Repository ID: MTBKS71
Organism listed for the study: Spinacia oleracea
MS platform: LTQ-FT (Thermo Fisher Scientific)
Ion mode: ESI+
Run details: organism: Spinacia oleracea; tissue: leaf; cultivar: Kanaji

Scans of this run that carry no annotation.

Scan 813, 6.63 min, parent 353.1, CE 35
[[162.2, 202]; [174.0, 122]; [199.4, 88]; [207.1, 93]; [231.0, 175]; [232.1, 141]; [235.2, 999]; [248.9, 132]; [255.0, 936]; [261.3, 219]; [272.3, 158]; [307.1, 610]; [307.9, 249]; [334.8, 395]]

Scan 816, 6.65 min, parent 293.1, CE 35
[[101.3, 188]; [118.3, 355]; [159.1, 96]; [160.2, 130]; [163.2, 122]; [176.3, 239]; [183.4, 200]; [193.2, 98]; [221.4, 173]; [249.4, 327]; [258.3, 148]; [261.0, 217]; [274.2, 278]; [275.3, 999]]

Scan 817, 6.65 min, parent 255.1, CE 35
[[93.2, 512]; [130.3, 232]; [140.5, 45]; [145.0, 99]; [163.0, 999]; [171.2, 57]; [219.2, 66]; [237.1, 310]]

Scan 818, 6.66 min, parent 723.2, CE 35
[[498.4, 999]]

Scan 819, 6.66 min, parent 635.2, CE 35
[[192.5, 260]; [243.4, 603]; [277.1, 511]; [292.1, 418]; [333.2, 510]; [350.1, 633]; [394.9, 676]; [397.3, 999]; [413.3, 535]; [415.3, 169]; [617.2, 928]]

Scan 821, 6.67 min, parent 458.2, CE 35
[[192.1, 285]; [203.1, 999]; [206.1, 263]; [253.5, 753]; [278.1, 376]; [295.1, 285]; [296.5, 264]; [308.2, 454]; [325.2, 327]; [367.1, 220]; [439.1, 461]]

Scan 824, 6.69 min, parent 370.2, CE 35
[[116.2, 999]]

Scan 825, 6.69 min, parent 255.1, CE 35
[[93.2, 603]; [130.3, 117]; [145.2, 121]; [163.0, 999]; [171.0, 59]; [195.3, 41]; [219.0, 105]; [237.3, 358]]

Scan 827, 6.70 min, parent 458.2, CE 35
[[134.1, 484]; [277.4, 999]; [296.1, 466]; [306.8, 512]; [324.2, 379]; [325.1, 630]]

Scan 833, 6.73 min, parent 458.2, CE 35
[[243.3, 272]; [275.7, 450]; [278.2, 549]; [295.7, 999]]

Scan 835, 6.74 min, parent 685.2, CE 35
[[247.0, 474]; [289.1, 389]; [428.5, 999]; [505.8, 642]]

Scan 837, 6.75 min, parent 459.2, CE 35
[[376.7, 999]]

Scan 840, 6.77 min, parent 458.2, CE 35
[[270.9, 212]; [277.5, 999]; [295.6, 402]; [306.9, 637]; [311.4, 698]; [342.7, 254]]

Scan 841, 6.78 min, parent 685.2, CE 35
[[282.4, 583]; [341.1, 971]; [418.2, 999]; [429.9, 785]]

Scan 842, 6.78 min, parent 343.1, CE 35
[[109.0, 87]; [127.2, 112]; [144.8, 87]; [194.1, 94]; [254.3, 117]; [281.0, 130]; [287.0, 138]; [289.2, 329]; [289.9, 400]; [315.4, 212]; [324.9, 999]; [326.1, 410]; [328.1, 147]; [334.4, 198]]

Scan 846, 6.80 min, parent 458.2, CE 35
[[296.1, 375]; [438.6, 278]; [439.6, 999]; [440.3, 245]]

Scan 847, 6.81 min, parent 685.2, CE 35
[[609.3, 999]]

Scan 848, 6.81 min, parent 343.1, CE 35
[[127.3, 66]; [163.0, 164]; [164.0, 75]; [180.1, 203]; [181.4, 42]; [226.9, 57]; [259.9, 75]; [271.1, 133]; [288.8, 304]; [289.7, 192]; [297.0, 108]; [311.1, 192]; [325.0, 999]; [325.9, 165]]

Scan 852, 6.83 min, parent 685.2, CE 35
[[324.8, 999]; [326.1, 340]; [342.2, 638]; [410.2, 196]; [652.3, 697]]

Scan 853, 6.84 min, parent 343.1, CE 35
[[128.0, 101]; [247.1, 122]; [252.8, 99]; [260.0, 97]; [271.0, 380]; [272.0, 119]; [289.3, 403]; [290.1, 213]; [297.2, 153]; [325.0, 999]; [325.9, 215]; [328.1, 140]; [333.6, 155]; [334.3, 104]]

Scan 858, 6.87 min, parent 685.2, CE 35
[[475.2, 777]; [639.1, 999]]

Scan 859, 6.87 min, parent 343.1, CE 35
[[127.2, 54]; [148.5, 42]; [163.0, 111]; [175.2, 41]; [180.1, 69]; [221.0, 48]; [254.2, 60]; [288.7, 195]; [289.9, 192]; [315.0, 119]; [324.7, 999]; [326.0, 469]; [328.1, 98]]

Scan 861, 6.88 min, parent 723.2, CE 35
[[219.3, 999]]

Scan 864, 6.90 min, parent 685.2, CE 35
[[341.7, 240]; [429.8, 730]; [459.1, 999]; [521.9, 316]]

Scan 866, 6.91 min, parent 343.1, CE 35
[[108.5, 50]; [145.1, 136]; [163.2, 255]; [274.1, 57]; [275.1, 65]; [288.7, 95]; [313.0, 46]; [315.1, 111]; [324.8, 999]; [325.6, 81]]

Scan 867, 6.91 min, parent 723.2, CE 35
[[366.2, 584]; [560.8, 999]]

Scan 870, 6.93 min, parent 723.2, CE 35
[[261.2, 360]; [440.6, 407]; [666.4, 999]]

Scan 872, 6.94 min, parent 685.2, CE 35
[[341.1, 999]; [342.0, 242]; [343.0, 859]; [356.2, 273]; [429.3, 212]; [430.5, 864]; [505.7, 904]]

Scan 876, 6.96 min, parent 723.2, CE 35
[[381.1, 211]; [486.1, 999]; [488.1, 153]; [561.2, 169]; [704.5, 298]]

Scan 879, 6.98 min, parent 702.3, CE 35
[[379.0, 999]; [541.5, 893]]

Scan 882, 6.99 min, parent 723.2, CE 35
[[278.7, 470]; [363.0, 200]; [503.4, 273]; [542.8, 270]; [665.6, 999]; [714.1, 430]]

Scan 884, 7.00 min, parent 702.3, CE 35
[[360.0, 999]; [379.1, 690]]

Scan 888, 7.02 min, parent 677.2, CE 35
[[335.1, 999]; [497.1, 326]; [515.3, 440]; [556.5, 239]; [563.7, 936]]

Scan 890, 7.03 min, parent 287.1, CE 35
[[168.1, 138]; [169.2, 44]; [186.1, 999]; [197.2, 166]; [241.2, 67]; [269.1, 65]]

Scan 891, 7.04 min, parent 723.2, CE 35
[[328.3, 267]; [477.4, 435]; [602.4, 830]; [668.7, 630]; [679.8, 999]; [688.1, 267]; [705.1, 378]]

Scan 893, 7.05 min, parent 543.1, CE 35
[[363.0, 603]; [381.1, 999]]

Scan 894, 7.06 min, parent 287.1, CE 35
[[168.1, 132]; [169.2, 52]; [186.1, 999]; [197.1, 156]; [241.2, 53]; [269.1, 63]]

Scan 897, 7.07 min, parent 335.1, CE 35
[[123.1, 999]]

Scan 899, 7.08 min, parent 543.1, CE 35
[[363.1, 565]; [381.2, 999]]

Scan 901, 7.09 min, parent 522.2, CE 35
[[230.3, 320]; [240.9, 565]; [288.6, 232]; [311.4, 195]; [325.1, 808]; [332.9, 727]; [343.0, 999]; [372.3, 180]; [393.2, 234]; [440.9, 454]; [502.2, 426]; [504.7, 649]]

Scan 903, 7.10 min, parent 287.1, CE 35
[[168.1, 126]; [169.2, 45]; [186.1, 999]; [197.1, 163]; [241.2, 61]; [269.1, 62]]

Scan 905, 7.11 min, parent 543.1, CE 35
[[363.1, 566]; [381.1, 999]]

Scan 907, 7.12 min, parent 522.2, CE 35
[[237.2, 335]; [319.4, 492]; [324.6, 148]; [346.0, 226]; [365.2, 135]; [370.2, 135]; [393.3, 280]; [407.3, 317]; [485.7, 122]; [487.0, 281]; [488.3, 416]; [504.2, 559]; [505.1, 999]]

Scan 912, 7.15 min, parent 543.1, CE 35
[[363.1, 427]; [381.2, 999]]

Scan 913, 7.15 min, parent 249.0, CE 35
[[101.0, 277]; [115.0, 481]; [117.1, 235]; [148.0, 341]; [159.2, 105]; [173.0, 999]; [203.2, 141]; [212.3, 203]; [213.3, 99]; [230.1, 610]; [231.1, 833]; [232.1, 449]; [233.2, 154]; [239.9, 229]]

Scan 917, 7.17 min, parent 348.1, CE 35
[[119.1, 54]; [136.1, 999]]

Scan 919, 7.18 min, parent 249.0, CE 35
[[101.2, 116]; [148.1, 331]; [173.2, 71]; [202.1, 103]; [203.2, 95]; [204.3, 147]; [207.1, 110]; [212.1, 927]; [213.2, 181]; [230.2, 999]; [231.1, 418]; [232.0, 261]; [239.9, 154]; [242.7, 68]]

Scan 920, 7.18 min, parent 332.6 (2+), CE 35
[[123.1, 999]; [136.1, 42]; [152.1, 69]; [170.2, 145]; [232.1, 61]; [314.2, 43]; [428.1, 49]; [524.0, 570]; [541.9, 824]]

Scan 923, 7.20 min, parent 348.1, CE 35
[[119.2, 55]; [136.1, 999]]

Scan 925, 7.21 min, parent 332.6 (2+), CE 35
[[123.0, 999]; [136.1, 80]; [152.1, 57]; [170.1, 84]; [232.1, 65]; [314.1, 169]; [524.1, 517]; [541.9, 904]]

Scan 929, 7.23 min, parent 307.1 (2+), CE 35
[[130.1, 845]; [242.7, 299]; [269.6, 411]; [275.6, 447]; [298.6, 999]; [355.0, 925]; [356.1, 43]; [381.0, 65]; [409.0, 133]; [484.1, 519]; [538.1, 127]]

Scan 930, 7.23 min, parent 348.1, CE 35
[[119.1, 60]; [136.1, 999]]

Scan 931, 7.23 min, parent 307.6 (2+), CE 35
[[130.2, 907]; [242.8, 356]; [269.7, 332]; [275.7, 535]; [298.6, 999]; [355.1, 932]; [356.1, 105]; [381.0, 51]; [409.0, 118]; [484.0, 485]; [485.1, 98]; [538.1, 133]]

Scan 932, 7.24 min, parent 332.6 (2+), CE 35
[[136.1, 57]; [152.1, 86]; [170.2, 140]; [314.1, 999]]

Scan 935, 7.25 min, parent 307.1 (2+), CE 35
[[130.1, 920]; [242.7, 312]; [269.6, 297]; [275.6, 538]; [298.5, 854]; [355.1, 999]; [380.9, 52]; [409.1, 117]; [484.0, 545]; [538.2, 125]]

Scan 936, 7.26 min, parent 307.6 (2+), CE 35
[[130.1, 979]; [131.2, 53]; [242.7, 355]; [269.7, 383]; [275.6, 371]; [276.3, 133]; [298.6, 999]; [355.1, 867]; [356.1, 134]; [381.0, 61]; [409.0, 133]; [484.1, 494]; [485.1, 102]; [538.1, 149]]

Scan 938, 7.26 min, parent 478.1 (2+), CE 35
[[293.2, 61]; [307.1, 648]; [324.7, 67]; [346.0, 62]; [347.1, 72]; [376.8, 55]; [459.4, 85]; [460.1, 331]; [613.2, 999]]

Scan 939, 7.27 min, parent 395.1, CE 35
[[134.2, 165]; [155.0, 139]; [216.2, 200]; [235.3, 428]; [274.1, 323]; [279.0, 166]; [290.4, 311]; [305.1, 261]; [335.2, 561]; [357.3, 257]; [359.1, 303]; [363.2, 862]; [372.3, 194]; [377.1, 999]]

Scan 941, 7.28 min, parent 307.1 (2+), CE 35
[[130.1, 958]; [242.7, 359]; [269.6, 359]; [275.6, 460]; [298.5, 923]; [355.0, 999]; [381.0, 83]; [409.1, 131]; [484.0, 539]; [538.2, 162]]

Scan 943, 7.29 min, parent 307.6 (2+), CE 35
[[130.1, 953]; [242.7, 287]; [269.7, 375]; [275.7, 475]; [298.7, 999]; [355.1, 909]; [356.1, 102]; [380.9, 72]; [409.1, 130]; [484.1, 526]; [485.1, 97]; [538.1, 131]]

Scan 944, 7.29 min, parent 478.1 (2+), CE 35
[[307.2, 999]; [324.6, 86]; [346.5, 85]; [347.3, 79]; [377.1, 74]; [378.3, 49]; [459.4, 95]; [460.2, 126]; [613.1, 988]]

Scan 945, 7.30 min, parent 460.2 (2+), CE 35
[[145.2, 153]; [163.0, 349]; [180.9, 135]; [245.2, 384]; [258.4, 137]; [279.9, 999]; [288.8, 472]; [297.3, 333]; [298.0, 919]; [307.1, 381]; [324.8, 770]; [441.9, 259]; [443.3, 118]; [576.3, 118]]

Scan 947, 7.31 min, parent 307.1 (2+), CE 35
[[130.1, 910]; [242.6, 285]; [243.3, 41]; [269.6, 336]; [275.5, 472]; [298.5, 802]; [355.1, 999]; [381.0, 65]; [409.1, 147]; [484.1, 537]; [538.1, 111]]

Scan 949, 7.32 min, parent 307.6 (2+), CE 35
[[130.1, 943]; [242.7, 355]; [269.7, 471]; [275.6, 457]; [276.2, 95]; [298.5, 792]; [299.1, 194]; [355.1, 999]; [356.1, 114]; [381.1, 68]; [409.0, 116]; [484.1, 538]; [485.2, 94]; [538.1, 115]]

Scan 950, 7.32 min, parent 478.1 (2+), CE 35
[[307.1, 797]; [324.6, 99]; [347.1, 50]; [450.4, 44]; [460.0, 119]; [613.1, 999]]

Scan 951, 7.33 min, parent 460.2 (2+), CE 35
[[145.1, 222]; [231.0, 209]; [245.2, 697]; [249.1, 174]; [258.8, 373]; [280.0, 999]; [289.0, 397]; [297.8, 960]; [324.7, 323]; [388.8, 235]; [416.2, 215]; [424.7, 251]; [442.1, 320]; [806.8, 159]]

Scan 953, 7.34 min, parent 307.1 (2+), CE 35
[[130.1, 955]; [242.7, 318]; [269.7, 358]; [275.6, 472]; [298.6, 915]; [355.1, 999]; [381.0, 59]; [409.1, 141]; [484.1, 547]; [538.1, 159]]

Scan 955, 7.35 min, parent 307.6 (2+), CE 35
[[130.1, 905]; [131.2, 54]; [179.2, 53]; [242.8, 342]; [269.7, 428]; [275.7, 459]; [298.7, 999]; [355.1, 936]; [356.1, 119]; [381.0, 52]; [409.1, 148]; [484.1, 534]; [485.2, 73]; [538.2, 107]]

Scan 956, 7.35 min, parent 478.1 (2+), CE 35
[[275.5, 63]; [307.2, 697]; [324.9, 62]; [460.1, 67]; [613.1, 999]]

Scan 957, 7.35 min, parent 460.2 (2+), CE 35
[[245.2, 205]; [248.7, 124]; [258.9, 115]; [279.8, 372]; [288.9, 197]; [297.9, 999]; [306.4, 127]; [324.6, 669]; [326.3, 84]; [407.0, 308]; [425.1, 107]; [441.6, 88]; [442.3, 91]; [450.8, 98]]

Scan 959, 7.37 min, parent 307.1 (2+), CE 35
[[130.1, 927]; [242.6, 270]; [243.2, 44]; [269.6, 377]; [275.6, 451]; [298.6, 905]; [355.1, 999]; [381.0, 72]; [409.1, 143]; [484.0, 558]; [538.0, 135]]

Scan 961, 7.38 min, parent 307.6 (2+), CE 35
[[130.1, 941]; [131.2, 47]; [179.1, 74]; [242.7, 302]; [269.7, 324]; [275.7, 511]; [298.7, 999]; [355.1, 970]; [356.1, 115]; [381.1, 64]; [409.1, 121]; [484.1, 529]; [485.1, 102]; [538.1, 148]]

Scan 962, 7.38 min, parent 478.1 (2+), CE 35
[[307.1, 666]; [355.2, 42]; [460.0, 46]; [613.1, 999]]

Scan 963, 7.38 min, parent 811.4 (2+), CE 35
[[666.1, 226]; [680.1, 738]; [681.0, 118]; [722.3, 90]; [723.0, 113]; [736.6, 999]; [737.4, 167]; [788.1, 149]; [793.1, 87]; [1065.4, 98]; [1164.5, 230]; [1165.5, 143]; [1221.5, 98]; [1222.5, 85]]

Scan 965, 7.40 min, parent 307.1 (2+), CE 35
[[130.1, 865]; [242.8, 282]; [269.6, 346]; [275.6, 513]; [298.6, 803]; [299.2, 46]; [355.1, 999]; [380.9, 63]; [409.1, 98]; [484.1, 552]; [538.0, 132]]

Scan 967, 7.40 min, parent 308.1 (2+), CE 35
[[130.1, 625]; [162.0, 286]; [179.1, 999]; [233.1, 188]; [242.8, 256]; [269.7, 244]; [275.8, 361]; [298.7, 620]; [299.7, 134]; [355.1, 601]; [356.1, 126]; [484.1, 347]; [485.1, 93]; [538.1, 102]]

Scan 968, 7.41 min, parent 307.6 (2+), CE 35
[[130.1, 999]; [162.1, 68]; [179.1, 236]; [242.7, 330]; [269.7, 430]; [275.7, 577]; [298.7, 889]; [355.1, 991]; [356.1, 112]; [380.9, 61]; [409.1, 159]; [484.1, 574]; [485.1, 71]; [538.0, 132]]

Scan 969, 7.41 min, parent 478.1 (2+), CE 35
[[289.0, 52]; [298.1, 41]; [307.1, 712]; [324.8, 69]; [459.3, 72]; [460.2, 64]; [613.1, 999]]

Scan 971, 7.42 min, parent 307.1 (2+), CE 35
[[130.1, 999]; [242.6, 363]; [269.6, 406]; [275.6, 526]; [298.6, 907]; [355.1, 903]; [356.2, 55]; [381.0, 86]; [409.1, 103]; [466.2, 53]; [484.1, 544]; [538.1, 139]]

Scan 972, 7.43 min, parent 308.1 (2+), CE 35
[[130.1, 492]; [162.1, 319]; [179.1, 999]; [233.1, 177]; [242.7, 174]; [269.7, 151]; [275.7, 247]; [290.1, 64]; [298.7, 459]; [299.6, 52]; [355.1, 454]; [356.0, 63]; [409.1, 48]; [484.1, 228]]

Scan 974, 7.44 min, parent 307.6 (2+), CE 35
[[130.1, 999]; [162.1, 148]; [179.2, 544]; [233.1, 97]; [242.7, 339]; [269.7, 367]; [275.7, 540]; [298.7, 989]; [355.1, 969]; [356.1, 118]; [409.2, 130]; [484.1, 478]; [485.1, 128]; [538.2, 107]]

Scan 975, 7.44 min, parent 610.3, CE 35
[[195.1, 149]; [236.2, 79]; [365.2, 134]; [366.2, 53]; [368.2, 106]; [397.2, 889]; [398.3, 220]; [436.1, 111]; [448.2, 999]; [449.2, 214]; [577.2, 219]; [578.3, 80]]

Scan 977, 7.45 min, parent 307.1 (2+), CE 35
[[130.1, 996]; [242.6, 286]; [243.2, 77]; [269.7, 452]; [275.6, 588]; [298.5, 969]; [299.1, 65]; [355.1, 999]; [356.0, 47]; [381.1, 59]; [409.2, 96]; [484.1, 574]; [538.1, 155]]

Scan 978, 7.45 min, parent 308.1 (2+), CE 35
[[130.1, 247]; [162.2, 286]; [179.1, 999]; [233.0, 191]; [242.8, 87]; [269.7, 89]; [275.7, 115]; [290.1, 56]; [298.7, 218]; [355.1, 214]; [356.0, 41]; [484.1, 124]]

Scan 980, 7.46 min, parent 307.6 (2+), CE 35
[[130.1, 993]; [162.2, 343]; [179.1, 999]; [233.1, 208]; [242.7, 321]; [269.6, 282]; [275.7, 427]; [290.1, 96]; [298.7, 836]; [355.1, 860]; [356.2, 150]; [409.1, 106]; [484.1, 541]; [485.0, 98]]

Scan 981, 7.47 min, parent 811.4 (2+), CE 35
[[665.8, 196]; [666.5, 204]; [680.1, 999]; [681.0, 149]; [722.6, 216]; [736.2, 653]; [736.9, 887]; [788.1, 267]; [1065.4, 142]; [1066.4, 90]; [1164.4, 327]; [1165.4, 212]; [1221.4, 158]; [1222.5, 130]]

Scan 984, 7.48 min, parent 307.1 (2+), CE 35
[[130.1, 882]; [242.7, 378]; [269.6, 316]; [275.6, 452]; [298.6, 999]; [355.1, 866]; [381.0, 72]; [409.1, 113]; [484.1, 528]; [538.1, 130]]

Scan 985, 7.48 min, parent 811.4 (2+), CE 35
[[666.1, 290]; [680.1, 999]; [681.0, 184]; [722.7, 209]; [728.1, 105]; [736.2, 659]; [736.9, 970]; [788.1, 248]; [1065.4, 127]; [1066.4, 100]; [1164.4, 265]; [1165.4, 183]; [1221.5, 149]; [1222.6, 129]]

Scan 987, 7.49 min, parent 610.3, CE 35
[[195.1, 187]; [236.2, 89]; [365.2, 133]; [366.2, 55]; [368.2, 95]; [397.2, 982]; [398.2, 228]; [436.2, 126]; [448.2, 999]; [449.2, 230]; [577.2, 227]; [578.2, 88]]

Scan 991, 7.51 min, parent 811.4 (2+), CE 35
[[666.1, 224]; [680.0, 721]; [680.9, 127]; [722.6, 189]; [728.1, 67]; [736.6, 999]; [737.4, 149]; [788.1, 142]; [1065.4, 81]; [1066.5, 66]; [1164.5, 162]; [1165.5, 166]; [1221.5, 93]; [1222.6, 87]]

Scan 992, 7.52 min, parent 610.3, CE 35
[[195.1, 174]; [236.2, 109]; [365.3, 135]; [366.3, 43]; [368.1, 131]; [397.2, 977]; [398.3, 242]; [436.1, 140]; [448.2, 999]; [449.2, 292]; [577.3, 238]; [578.4, 78]]
